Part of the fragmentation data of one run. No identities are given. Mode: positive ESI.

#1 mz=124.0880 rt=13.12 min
124.0878   999; 117.9451   12; 116.9727   194; 115.9651   273; 111.9458   24; 107.0626   19; 102.9567   18; 101.9493   38; 98.9639   54; 84.9483   56; 83.0675   33; 82.9404   28

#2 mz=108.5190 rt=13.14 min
106.0154   156; 98.0150   999; 97.0103   222; 94.0121   102; 88.1256   120; 88.0069   164; 87.0050   178; 80.9421   251

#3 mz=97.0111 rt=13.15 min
97.0115   999; 88.0042   345; 87.0083   250

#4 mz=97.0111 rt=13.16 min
97.0111   509; 88.0053   999; 79.0000   94

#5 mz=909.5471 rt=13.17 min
909.5467   999; 907.5684   69; 907.5158   49; 906.4854   30; 864.5248   28; 782.6031   30; 751.8703   33; 651.5153   46; 650.5117   47; 649.5210   89; 628.5497   67; 627.5411   46; 559.5299   30; 502.3251   37; 470.7522   31; 342.3116   45; 341.3066   93; 318.8578   27; 305.9890   47; 284.0223   81; 283.0201   964; 278.9072   35; 274.0036   33; 269.2288   42; 265.0094   55; 253.1101   33; 235.0054   26; 203.1798   71; 203.0513   40; 197.1025   26; 189.1695   30; 188.0340   37; 184.0740   121; 161.1326   34; 146.9830   50; 119.0911   40

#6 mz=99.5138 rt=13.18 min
98.0080   391; 97.0110   999; 93.0008   22; 92.9499   20; 89.0041   241; 88.0052   718; 84.9947   27; 83.9979   33; 79.9978   64; 79.0004   204

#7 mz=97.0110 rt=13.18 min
97.0116   999; 94.0015   124; 93.0036   127; 89.0075   130; 88.0033   592; 85.0081   146; 84.9391   107; 79.0002   130

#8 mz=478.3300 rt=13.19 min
478.3253   999; 469.0795   125; 460.2411   206; 436.1189   181; 432.1428   147; 424.7687   166; 423.1928   155; 418.0189   136; 401.0608   125; 395.9551   133; 314.6921   140; 314.2774   136; 308.0061   125; 292.8698   136; 286.8540   125; 273.0723   140; 267.2673   162; 239.2390   177; 236.9826   125; 215.0206   147; 211.0206   122; 209.1110   159; 208.9153   170; 201.8794   136; 188.9472   133; 163.0146   273; 159.1192   147; 158.9738   232; 137.0594   136; 133.0848   122; 131.8683   122; 124.9987   247; 117.9624   136; 93.0732   133; 91.0599   122; 86.0990   339

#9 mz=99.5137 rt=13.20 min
98.0084   560; 97.0112   999; 89.0043   221; 88.0057   699; 84.9953   21; 84.0003   34; 79.9988   47; 79.0006   277; 75.9440   23

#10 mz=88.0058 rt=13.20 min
88.0058   999; 85.0089   383; 84.0016   345; 79.0012   336; 74.9887   355

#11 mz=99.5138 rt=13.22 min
98.0086   470; 97.0108   999; 93.0011   40; 90.0015   37; 89.0041   261; 88.0058   648; 83.9970   36; 79.0017   145

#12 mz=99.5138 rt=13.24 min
98.0084   597; 97.0107   999; 89.0033   233; 88.0058   750; 83.9970   20; 79.9982   57; 79.0002   238; 76.9343   32

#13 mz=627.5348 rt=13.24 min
627.5342   999; 625.3367   82; 625.0423   94; 624.0481   82; 567.5000   70; 512.7221   47; 504.3288   49; 502.3395   48; 497.9112   47; 485.0965   47; 475.0027   48; 443.7883   48; 350.1719   44; 336.1812   44; 325.1630   44; 322.9393   62; 314.0030   48; 311.1046   57; 307.0001   57; 268.2227   52; 239.1130   44; 213.9725   67; 207.1315   48; 187.1499   48; 183.1214   49; 161.1014   56; 139.0194   56; 131.0866   48; 129.0724   50; 119.0968   70; 118.9600   50; 117.0681   50; 98.1062   70; 95.0872   123; 86.0977   89; 81.0728   56

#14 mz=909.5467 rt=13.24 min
909.5444   697; 907.5269   46; 906.4949   30; 800.3796   26; 780.5712   25; 692.3922   24; 667.5174   27; 651.5262   72; 650.5108   33; 649.5349   75; 647.5148   37; 628.5295   99; 627.5286   108; 506.3597   26; 505.3331   24; 477.9053   23; 474.7425   23; 463.2234   24; 388.8601   28; 372.9696   26; 301.0279   50; 285.0272   40; 284.0249   32; 283.0187   999; 270.8546   27; 265.0060   31; 245.0770   23; 203.1832   31; 203.0507   54; 184.0738   60; 161.0979   26; 159.1165   32; 138.0317   22; 123.1190   31; 93.0708   42; 86.0991   32

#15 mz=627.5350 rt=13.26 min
627.5355   999; 625.2775   71; 625.0520   74; 624.0421   85; 598.6839   77; 588.7634   66; 531.4438   66; 504.3537   60; 448.6958   71; 428.8746   57; 415.9816   61; 391.3245   99; 371.7371   60; 341.2992   118; 323.1433   58; 282.2771   57; 277.2148   58; 269.2396   72; 243.0394   79; 201.1657   66; 158.1091   77; 155.0915   69; 151.0752   54; 135.1145   65; 124.9977   66; 121.0992   60; 117.0726   65; 109.1016   104; 97.1034   66; 93.0736   85; 92.0575   54; 91.0548   80; 85.1064   69; 83.0873   68; 81.0701   123; 79.0620   82

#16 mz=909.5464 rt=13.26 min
909.5457   530; 907.5245   23; 907.4805   23; 667.5291   43; 651.5386   47; 650.5173   68; 649.5211   63; 629.5612   35; 628.5413   65; 627.5272   86; 481.2177   21; 443.2621   21; 397.7820   21; 358.1669   30; 341.3052   52; 285.0294   32; 284.0245   45; 283.0196   999; 235.0276   29; 203.1757   31; 202.1777   23; 185.0738   21; 182.9997   21; 155.0903   21; 137.1353   23; 123.0418   21; 109.1037   32; 105.0693   24; 103.0560   23; 85.0665   30

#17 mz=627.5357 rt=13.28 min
627.5295   999; 625.5443   92; 624.0251   79; 611.9676   73; 588.6467   73; 582.0080   73; 572.2094   69; 553.0798   79; 488.1977   88; 483.3968   86; 465.2994   90; 464.7930   71; 413.9719   105; 405.0270   79; 395.3195   101; 390.6924   90; 355.1706   84; 342.3062   73; 341.3027   184; 213.0930   73; 195.0548   69; 186.8395   66; 184.0863   133; 173.0376   71; 165.0881   109; 155.0864   73; 154.9311   71; 151.0092   73; 149.0958   66; 133.1004   114; 109.0660   156; 107.0870   66; 105.0755   129; 93.0685   141; 91.0583   154; 83.0859   114

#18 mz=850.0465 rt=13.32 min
809.0099   194; 808.0019   999; 798.2817   71; 792.2989   55; 787.0721   50; 747.0056   91; 738.5615   56; 629.1985   56; 627.5361   92; 589.5103   87; 579.5828   59; 563.9645   59; 519.4308   54; 502.3311   107; 469.3119   50; 467.3800   48; 438.5238   51; 432.8207   50; 429.9635   52; 374.2673   62; 347.2398   55; 343.1919   58; 319.9277   50; 317.9455   66; 289.9736   59; 262.7984   59; 247.9377   56; 236.9613   71; 230.9254   63; 215.0139   48; 210.9323   50; 184.0733   167; 162.9561   54; 137.1328   50; 131.0836   48; 86.0963   66

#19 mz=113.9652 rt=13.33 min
113.9651   999; 111.0180   91; 108.9663   128; 108.9417   46; 108.0128   326; 107.9445   113; 103.9504   55; 103.0084   64; 102.9600   77; 102.0115   261; 101.0078   124; 100.9466   66; 100.0066   492; 99.0692   67; 99.0077   509; 98.0092   42; 92.0002   144; 91.9501   67; 91.0022   643; 90.9493   609; 90.0019   308; 81.9975   82; 80.9975   140; 80.9314   73; 79.9983   67; 78.9336   62

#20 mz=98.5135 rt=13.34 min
97.0114   558; 96.0108   999; 95.0146   89; 92.0984   40; 90.9472   32; 89.0257   41; 88.0244   108; 88.0060   460; 87.0056   922; 86.0073   164; 81.0324   36; 78.0010   70

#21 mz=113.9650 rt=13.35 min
113.9657   999; 111.0167   33; 109.0132   77; 108.9581   29; 108.0141   38; 107.9455   24; 103.9494   33; 103.0122   84; 102.0101   232; 101.0057   107; 100.9454   21; 100.0066   275; 99.0070   262; 92.0013   105; 91.0027   215; 90.9493   437; 90.0016   152; 89.0027   45; 86.9957   34; 85.9936   42; 84.9502   42; 83.0643   33; 81.9964   54; 80.9969   50; 80.9327   26

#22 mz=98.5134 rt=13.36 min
97.0100   588; 96.0112   802; 95.0138   55; 90.0066   35; 88.0269   25; 88.0059   204; 87.1192   22; 87.0055   999; 86.0065   32; 81.9389   25; 78.9982   28; 78.9287   36; 77.9993   165

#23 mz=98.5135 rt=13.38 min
97.0108   218; 96.0530   22; 96.0113   643; 95.0138   23; 88.0252   34; 88.0057   110; 87.0059   999; 86.0201   25; 82.9971   99; 78.9996   55; 78.0005   161

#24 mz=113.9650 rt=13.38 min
113.9647   999; 111.0178   19; 109.0127   8; 108.9586   35; 108.0123   68; 107.0137   24; 102.9623   13; 102.0107   126; 101.9449   22; 101.0074   65; 100.9444   78; 100.0066   64; 99.0071   112; 94.8974   12; 93.0057   13; 92.0013   97; 91.0026   200; 90.9492   246; 90.0018   75; 89.9659   17; 82.9942   17; 82.9285   7; 81.9967   16

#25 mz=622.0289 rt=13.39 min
622.0287   999; 558.0175   16; 540.0073   106; 478.9984   14; 477.9891   26; 475.9849   12; 455.9799   14; 415.9739   14; 414.9752   10; 413.9774   21; 393.9728   10; 350.9626   14; 331.9485   18; 309.9552   11; 291.9425   22; 290.9271   13; 289.9364   18; 287.9488   13; 285.9544   18; 274.9311   17; 270.9834   10; 270.9326   12; 269.9408   14; 268.9881   10; 254.9228   10; 248.9147   18; 247.9381   13; 246.9214   19; 245.9328   11; 228.9098   14; 227.9260   36; 226.9159   12; 225.9276   14; 212.9166   19; 186.9631   18; 125.9907   12

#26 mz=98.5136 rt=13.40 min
97.0104   289; 96.0103   515; 95.0118   48; 90.9509   55; 88.0065   164; 87.0053   999; 86.0104   36; 82.9987   32; 79.0186   21; 79.0008   91; 77.9991   108

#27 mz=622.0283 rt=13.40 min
622.0283   999; 558.0126   14; 540.0064   102; 477.9905   26; 475.9960   18; 455.9912   34; 413.9713   18; 411.9984   18; 395.9654   19; 393.9635   16; 351.9633   31; 331.9511   19; 329.9553   32; 292.9216   19; 291.9397   22; 290.9263   35; 289.9424   12; 287.9455   28; 285.9530   13; 271.9325   13; 269.9376   21; 265.9452   16; 254.9237   21; 247.9337   15; 246.9198   27; 244.9259   14; 242.9401   12; 228.9108   16; 227.9878   18; 227.9277   29; 225.9353   18; 223.9971   14; 206.9712   17; 204.9670   22; 186.9645   15; 167.9412   14

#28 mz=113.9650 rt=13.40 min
113.9648   999; 109.0120   62; 108.9560   54; 108.0298   9; 108.0126   35; 105.9538   18; 102.0998   15; 102.0107   36; 100.9451   68; 100.0077   120; 99.0082   116; 98.0171   15; 93.9536   7; 92.0016   47; 91.0241   14; 91.0031   167; 90.9486   315; 90.0013   18; 81.9981   35

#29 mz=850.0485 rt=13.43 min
850.0578   185; 810.0048   51; 808.9873   208; 807.9979   999; 799.5950   44; 758.6458   52; 752.0644   44; 747.7228   49; 747.1183   44; 737.1572   44; 719.0487   44; 700.1390   43; 684.1788   51; 675.9750   88; 592.7144   45; 563.9608   58; 551.6650   54; 514.9940   73; 463.7617   45; 434.7068   42; 391.9358   62; 329.1693   43; 250.9392   44; 248.9127   43; 247.0061   43; 245.9357   51; 240.8611   42; 235.9796   52; 232.9247   43; 230.8958   75; 228.0045   43; 220.0716   41; 215.0659   56; 214.9182   59; 123.1113   43; 100.1287   44

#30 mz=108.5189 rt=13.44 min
105.0173   73; 99.9489   42; 98.0129   26; 96.9982   24; 96.0116   486; 95.0132   140; 90.9491   27; 87.0055   999; 86.0078   342; 83.0017   23; 81.9386   22; 77.9998   230; 77.0025   26

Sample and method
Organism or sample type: Mus musculus
Acquired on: maXis 4G
Preparation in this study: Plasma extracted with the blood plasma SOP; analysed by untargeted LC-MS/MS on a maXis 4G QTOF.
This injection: group: germ-free mouse
Data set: Nobel twin study blood plasma
Tags: blood, serum, twins, NAFLD, Cirrhosis
Accession: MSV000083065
